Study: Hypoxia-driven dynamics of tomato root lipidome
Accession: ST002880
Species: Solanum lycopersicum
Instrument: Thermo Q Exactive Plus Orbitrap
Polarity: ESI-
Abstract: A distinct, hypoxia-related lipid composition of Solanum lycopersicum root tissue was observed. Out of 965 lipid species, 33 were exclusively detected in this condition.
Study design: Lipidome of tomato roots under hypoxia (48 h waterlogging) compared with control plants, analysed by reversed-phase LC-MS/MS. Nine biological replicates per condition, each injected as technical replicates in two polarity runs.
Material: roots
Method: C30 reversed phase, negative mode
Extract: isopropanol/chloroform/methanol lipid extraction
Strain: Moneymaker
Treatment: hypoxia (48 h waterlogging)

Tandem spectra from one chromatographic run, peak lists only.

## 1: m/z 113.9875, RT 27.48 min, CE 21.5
{113.988, 21}
{69.998, 86}
{68.994, 100}
{59.049, 4}

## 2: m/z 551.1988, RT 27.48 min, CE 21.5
{112.984, 100}
{68.994, 12}

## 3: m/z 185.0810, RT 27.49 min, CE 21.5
{185.081, 38}
{156.894, 100}
{141.904, 5}
{141.091, 48}
{140.899, 66}
{139.888, 7}
{138.890, 7}
{125.096, 13}
{70.080, 34}
{70.076, 5}

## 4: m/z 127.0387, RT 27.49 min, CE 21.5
{127.039, 88}
{83.049, 100}
{51.022, 40}

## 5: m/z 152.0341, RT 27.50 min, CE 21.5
{152.034, 100}
{122.036, 8}
{91.930, 11}
{71.002, 13}
{70.998, 18}

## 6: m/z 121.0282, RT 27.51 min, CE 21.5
{121.028, 100}
{94.029, 3}
{82.051, 2}

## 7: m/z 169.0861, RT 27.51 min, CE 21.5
{169.086, 47}
{134.864, 6}
{125.096, 100}
{125.059, 9}
{97.065, 6}
{71.049, 8}

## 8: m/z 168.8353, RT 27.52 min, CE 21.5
{168.835, 98}
{134.864, 4}
{125.096, 100}
{125.059, 7}
{97.064, 7}
{71.049, 9}

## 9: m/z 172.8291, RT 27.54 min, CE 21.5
{172.830, 100}
{155.070, 3}
{129.878, 7}
{129.090, 4}
{129.054, 4}
{128.880, 3}
{127.111, 4}
{112.984, 5}
{111.080, 47}
{59.012, 6}

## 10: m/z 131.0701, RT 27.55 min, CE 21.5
{131.070, 100}
{113.924, 29}
{99.924, 21}
{87.044, 71}
{85.065, 27}

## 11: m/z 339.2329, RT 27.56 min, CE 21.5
{339.233, 100}
{163.111, 4}

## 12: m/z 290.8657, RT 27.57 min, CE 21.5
{258.876, 100}
{164.888, 9}
{112.984, 6}

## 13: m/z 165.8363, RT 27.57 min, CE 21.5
{165.836, 100}
{149.008, 3}
{120.137, 3}
{96.070, 3}
{89.898, 3}
{71.050, 16}

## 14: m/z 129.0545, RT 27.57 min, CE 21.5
{129.055, 26}
{121.144, 26}
{101.023, 30}
{85.028, 100}
{80.922, 20}

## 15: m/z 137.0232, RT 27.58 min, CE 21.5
{137.023, 92}
{108.020, 26}
{93.033, 100}
{85.057, 11}
{71.086, 64}

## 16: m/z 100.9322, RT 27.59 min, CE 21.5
{101.023, 4}
{100.966, 3}
{100.944, 22}
{100.932, 100}
{100.925, 50}
{99.924, 38}

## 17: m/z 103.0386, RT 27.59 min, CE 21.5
{103.039, 29}
{61.987, 9}
{60.076, 6}
{59.049, 24}
{57.033, 100}

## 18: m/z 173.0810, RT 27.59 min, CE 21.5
{173.081, 100}
{129.878, 16}
{129.091, 4}
{129.055, 3}
{128.880, 4}
{127.111, 4}
{111.080, 55}
{78.953, 5}
{69.934, 29}
{59.012, 6}

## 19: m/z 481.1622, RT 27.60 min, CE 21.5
{409.312, 5}
{391.169, 5}
{347.177, 100}

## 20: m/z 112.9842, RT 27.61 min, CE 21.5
{112.984, 10}
{68.994, 100}

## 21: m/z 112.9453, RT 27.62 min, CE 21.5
{68.994, 100}

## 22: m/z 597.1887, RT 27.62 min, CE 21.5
{158.974, 100}
{115.919, 47}
{112.984, 7}
{100.932, 20}

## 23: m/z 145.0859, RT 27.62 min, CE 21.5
{145.086, 14}
{116.927, 5}
{116.919, 12}
{115.919, 100}
{101.059, 22}
{100.932, 41}
{99.080, 12}
{83.049, 17}
{70.988, 7}
{70.984, 6}

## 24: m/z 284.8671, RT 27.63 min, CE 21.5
{252.877, 100}
{158.890, 13}
{112.984, 8}
{70.070, 19}

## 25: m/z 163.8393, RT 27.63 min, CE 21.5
{163.839, 100}
{120.044, 5}

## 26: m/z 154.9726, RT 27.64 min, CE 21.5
{112.984, 100}
{68.994, 17}
{60.986, 22}
{58.990, 11}

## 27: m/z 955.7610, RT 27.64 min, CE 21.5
{830.489, 41}
{722.381, 39}
{469.977, 37}
{354.947, 36}
{353.343, 100}
{309.329, 36}

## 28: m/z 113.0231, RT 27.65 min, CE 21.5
{68.994, 100}

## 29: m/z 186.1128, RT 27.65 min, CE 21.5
{186.113, 100}
{158.892, 24}
{142.897, 16}
{141.904, 5}
{139.888, 4}
{125.096, 59}
{57.974, 3}

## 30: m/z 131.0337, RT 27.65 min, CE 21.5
{131.034, 51}
{113.925, 40}
{99.924, 16}
{87.044, 100}
{85.064, 25}

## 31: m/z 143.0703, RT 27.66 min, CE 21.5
{143.070, 65}
{113.925, 100}
{72.005, 42}
{69.935, 40}
{61.987, 79}

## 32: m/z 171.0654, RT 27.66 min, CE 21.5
{171.065, 53}
{127.111, 21}
{127.075, 100}
{112.984, 60}
{109.064, 12}
{80.937, 7}
{76.956, 37}
{74.960, 14}
{68.994, 8}

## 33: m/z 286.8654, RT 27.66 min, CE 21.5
{254.875, 100}
{160.888, 9}
{112.984, 20}
{70.912, 16}

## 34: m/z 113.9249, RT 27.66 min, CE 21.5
{113.925, 28}
{97.930, 6}
{69.998, 88}
{68.994, 100}
{59.049, 6}

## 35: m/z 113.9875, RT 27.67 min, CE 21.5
{113.987, 19}
{69.998, 100}
{69.058, 26}
{69.054, 25}
{68.994, 99}
{59.049, 6}
{57.033, 4}

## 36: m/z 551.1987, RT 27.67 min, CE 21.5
{112.984, 100}
{68.994, 10}

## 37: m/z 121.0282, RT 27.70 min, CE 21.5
{121.028, 100}
{112.853, 2}
{94.028, 3}
{70.887, 11}

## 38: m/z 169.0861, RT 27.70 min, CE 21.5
{169.086, 37}
{134.864, 7}
{126.099, 4}
{125.096, 100}
{125.059, 8}
{123.080, 6}
{97.064, 7}
{83.049, 4}
{71.049, 7}

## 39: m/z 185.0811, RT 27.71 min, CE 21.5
{185.081, 35}
{167.070, 5}
{156.894, 100}
{141.904, 5}
{141.091, 44}
{140.899, 65}
{139.888, 7}
{138.890, 8}
{125.095, 16}
{123.080, 4}

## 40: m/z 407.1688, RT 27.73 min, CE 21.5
{225.361, 4}
{112.984, 100}
{97.266, 8}
{69.179, 75}
{68.994, 5}

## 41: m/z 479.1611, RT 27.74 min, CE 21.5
{370.580, 4}
{345.176, 100}
{198.296, 4}
{174.240, 4}
{97.264, 4}
{69.520, 56}
{69.516, 10}

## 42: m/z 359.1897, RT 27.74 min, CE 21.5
{254.904, 47}
{254.876, 48}
{233.166, 63}
{152.975, 43}
{126.978, 50}
{116.105, 43}
{112.984, 100}

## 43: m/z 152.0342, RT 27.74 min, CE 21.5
{152.034, 100}
{109.028, 4}
{108.044, 4}
{77.919, 4}
{61.066, 4}

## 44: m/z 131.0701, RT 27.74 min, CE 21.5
{131.070, 100}
{128.155, 12}
{113.925, 48}
{99.924, 24}
{87.044, 97}
{85.064, 38}
{69.033, 13}

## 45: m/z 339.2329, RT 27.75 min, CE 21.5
{339.233, 100}
{163.111, 4}

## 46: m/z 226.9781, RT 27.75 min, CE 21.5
{112.984, 100}
{68.994, 8}

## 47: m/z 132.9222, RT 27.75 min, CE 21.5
{132.922, 21}
{116.920, 5}
{115.919, 100}
{100.932, 6}

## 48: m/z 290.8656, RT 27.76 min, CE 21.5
{258.876, 100}
{164.888, 11}
{112.984, 4}

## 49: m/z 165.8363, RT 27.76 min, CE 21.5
{165.836, 100}
{142.934, 3}

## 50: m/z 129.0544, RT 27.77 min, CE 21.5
{129.053, 26}
{118.078, 20}
{101.023, 20}
{85.028, 100}
{61.987, 36}

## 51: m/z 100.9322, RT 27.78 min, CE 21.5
{100.932, 100}
{96.122, 2}

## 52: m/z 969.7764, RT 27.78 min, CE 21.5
{856.257, 19}
{787.609, 17}
{758.707, 17}
{427.338, 16}
{367.358, 74}
{177.088, 15}
{69.936, 100}
{69.932, 64}

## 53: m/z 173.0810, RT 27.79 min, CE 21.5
{173.081, 100}
{156.894, 3}
{129.878, 10}
{129.091, 3}
{127.111, 3}
{112.984, 5}
{111.080, 60}
{59.012, 9}
{57.033, 3}

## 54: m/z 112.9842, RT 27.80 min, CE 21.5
{112.984, 10}
{68.994, 100}

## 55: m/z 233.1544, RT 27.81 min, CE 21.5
{233.153, 100}
{201.939, 3}
{200.938, 3}
{200.864, 1}
{188.941, 4}
{138.999, 6}
{112.984, 1}
{100.924, 1}
{97.064, 1}
{83.049, 1}

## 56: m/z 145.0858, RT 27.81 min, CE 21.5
{145.086, 23}
{116.927, 5}
{116.919, 7}
{115.919, 100}
{101.059, 31}
{100.932, 38}
{99.924, 5}
{99.080, 17}
{83.049, 28}
{69.001, 88}

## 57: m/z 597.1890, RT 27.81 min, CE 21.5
{300.103, 5}
{192.039, 5}
{158.974, 100}
{115.919, 47}
{112.984, 12}
{105.031, 4}
{100.932, 18}
{70.988, 22}

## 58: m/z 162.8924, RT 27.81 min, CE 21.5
{162.893, 100}
{119.049, 6}
{119.013, 3}
{118.991, 6}

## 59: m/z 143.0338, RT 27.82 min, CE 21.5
{113.925, 39}
{99.044, 18}
{98.937, 20}
{69.935, 100}
{69.931, 86}
{57.088, 16}

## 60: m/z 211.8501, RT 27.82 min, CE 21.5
{211.849, 17}
{180.858, 37}
{179.858, 100}
{118.923, 10}

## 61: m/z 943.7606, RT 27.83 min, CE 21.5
{925.535, 29}
{569.716, 29}
{475.862, 21}
{367.357, 43}
{364.307, 23}
{268.047, 22}
{266.110, 23}
{219.148, 24}
{70.933, 31}
{70.929, 100}

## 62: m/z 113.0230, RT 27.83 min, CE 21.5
{68.994, 100}

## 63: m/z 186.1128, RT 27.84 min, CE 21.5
{186.113, 100}
{169.085, 3}
{158.892, 19}
{142.897, 8}
{141.904, 4}
{139.888, 3}
{127.888, 5}
{125.096, 62}
{115.919, 3}
{57.974, 4}

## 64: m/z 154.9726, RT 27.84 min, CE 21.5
{112.984, 100}
{68.994, 20}
{60.986, 27}
{58.990, 11}

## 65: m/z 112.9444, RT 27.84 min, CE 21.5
{68.994, 100}

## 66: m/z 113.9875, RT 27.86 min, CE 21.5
{113.988, 17}
{97.930, 4}
{69.998, 88}
{68.994, 100}
{59.049, 5}
{57.033, 4}

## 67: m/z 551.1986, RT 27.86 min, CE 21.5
{112.984, 100}
{68.994, 10}

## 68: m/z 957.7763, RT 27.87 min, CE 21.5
{616.182, 14}
{148.325, 11}
{70.426, 100}

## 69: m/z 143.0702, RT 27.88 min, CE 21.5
{143.070, 100}
{114.964, 69}
{113.925, 64}
{99.044, 85}
{61.987, 70}

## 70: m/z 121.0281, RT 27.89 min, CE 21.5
{121.028, 100}
{94.028, 3}
{83.908, 2}
{70.373, 4}
{70.369, 11}
{61.434, 2}
{52.134, 2}

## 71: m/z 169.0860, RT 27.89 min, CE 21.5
{169.086, 39}
{134.864, 10}
{126.099, 4}
{125.096, 100}
{125.060, 10}
{123.080, 4}
{97.065, 8}
{71.049, 11}

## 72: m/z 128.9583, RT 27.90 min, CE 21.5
{110.842, 18}
{101.023, 29}
{99.924, 21}
{85.028, 100}
{81.938, 18}

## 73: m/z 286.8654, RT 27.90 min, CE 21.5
{254.875, 100}
{160.887, 13}
{112.984, 21}

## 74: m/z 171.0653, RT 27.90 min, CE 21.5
{171.066, 54}
{145.836, 9}
{127.075, 100}
{125.095, 9}
{112.984, 61}
{109.064, 10}
{76.956, 17}
{74.960, 18}
{71.037, 36}
{71.033, 14}

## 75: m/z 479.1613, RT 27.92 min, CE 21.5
{345.176, 100}
{70.316, 27}

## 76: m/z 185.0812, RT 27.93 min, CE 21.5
{185.081, 29}
{156.894, 100}
{141.091, 45}
{140.899, 65}
{139.889, 4}
{138.889, 10}
{127.889, 4}
{125.096, 16}
{123.080, 6}
{113.060, 5}

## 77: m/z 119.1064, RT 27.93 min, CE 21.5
{101.922, 13}
{100.925, 21}
{77.970, 10}
{70.078, 100}
{61.987, 13}
{53.011, 11}

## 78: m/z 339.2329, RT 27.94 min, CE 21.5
{339.233, 100}
{163.111, 4}

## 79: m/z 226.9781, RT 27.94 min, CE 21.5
{112.984, 100}
{68.994, 8}

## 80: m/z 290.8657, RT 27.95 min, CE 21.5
{258.876, 100}
{164.888, 11}
{112.984, 5}

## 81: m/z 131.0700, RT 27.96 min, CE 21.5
{131.070, 93}
{113.925, 31}
{113.023, 19}
{99.924, 26}
{87.044, 100}
{85.064, 55}
{74.976, 17}

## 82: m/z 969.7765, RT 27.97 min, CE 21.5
{367.359, 100}
{258.898, 29}
{219.743, 27}
{111.091, 26}

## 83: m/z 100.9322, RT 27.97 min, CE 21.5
{100.932, 100}
{57.033, 3}

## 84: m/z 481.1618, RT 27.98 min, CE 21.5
{347.219, 5}
{347.177, 100}

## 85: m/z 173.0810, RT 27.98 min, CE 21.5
{173.081, 100}
{145.086, 3}
{129.878, 10}
{129.091, 6}
{128.879, 3}
{127.111, 5}
{112.984, 6}
{111.080, 50}
{109.932, 3}
{59.012, 8}

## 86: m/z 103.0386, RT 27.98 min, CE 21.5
{103.039, 21}
{71.052, 26}
{61.987, 15}
{59.049, 26}
{57.033, 100}

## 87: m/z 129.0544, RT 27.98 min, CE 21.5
{101.023, 30}
{85.028, 100}
{61.987, 58}

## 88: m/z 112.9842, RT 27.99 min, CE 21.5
{112.984, 9}
{68.994, 100}

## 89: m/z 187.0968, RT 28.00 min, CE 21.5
{187.097, 100}
{169.085, 3}
{159.893, 21}
{158.892, 19}
{143.898, 15}
{143.107, 2}
{142.897, 11}
{125.096, 51}
{115.919, 2}
{99.924, 2}

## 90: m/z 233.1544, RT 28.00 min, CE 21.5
{233.153, 100}
{201.939, 3}
{200.938, 3}
{200.865, 2}
{188.942, 4}
{159.065, 1}
{138.999, 13}
{112.984, 4}
{97.064, 1}
{83.049, 2}

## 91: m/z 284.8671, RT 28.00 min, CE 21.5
{252.877, 100}
{158.889, 10}
{112.984, 8}
{70.988, 6}
{70.984, 6}

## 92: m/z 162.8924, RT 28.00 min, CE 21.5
{162.893, 100}
{119.049, 6}
{118.991, 6}
{77.097, 1}

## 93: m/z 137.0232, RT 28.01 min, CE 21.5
{137.023, 100}
{108.020, 15}
{93.033, 85}

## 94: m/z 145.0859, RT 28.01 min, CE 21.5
{145.086, 19}
{116.927, 4}
{116.920, 18}
{115.919, 100}
{101.059, 22}
{100.932, 36}
{99.924, 7}
{99.080, 11}
{83.049, 27}
{71.089, 15}

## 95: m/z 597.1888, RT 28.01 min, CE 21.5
{550.315, 5}
{461.463, 5}
{362.827, 5}
{158.974, 100}
{115.919, 52}
{112.984, 10}
{106.071, 5}
{100.932, 18}

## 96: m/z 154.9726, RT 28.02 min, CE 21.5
{112.984, 100}
{68.994, 19}
{60.986, 29}
{58.990, 12}

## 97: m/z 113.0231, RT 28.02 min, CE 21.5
{68.994, 100}

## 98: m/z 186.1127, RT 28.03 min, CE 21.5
{186.113, 100}
{169.086, 3}
{158.892, 23}
{142.897, 15}
{141.904, 4}
{127.888, 2}
{125.096, 57}
{100.933, 3}

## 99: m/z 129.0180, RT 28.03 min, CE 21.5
{129.018, 57}
{101.023, 23}
{85.028, 100}
{84.983, 24}
{61.987, 30}

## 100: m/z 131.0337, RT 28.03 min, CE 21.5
{131.034, 48}
{113.925, 39}
{105.847, 11}
{99.924, 25}
{87.044, 100}
{85.064, 48}
{71.089, 16}
{71.085, 34}
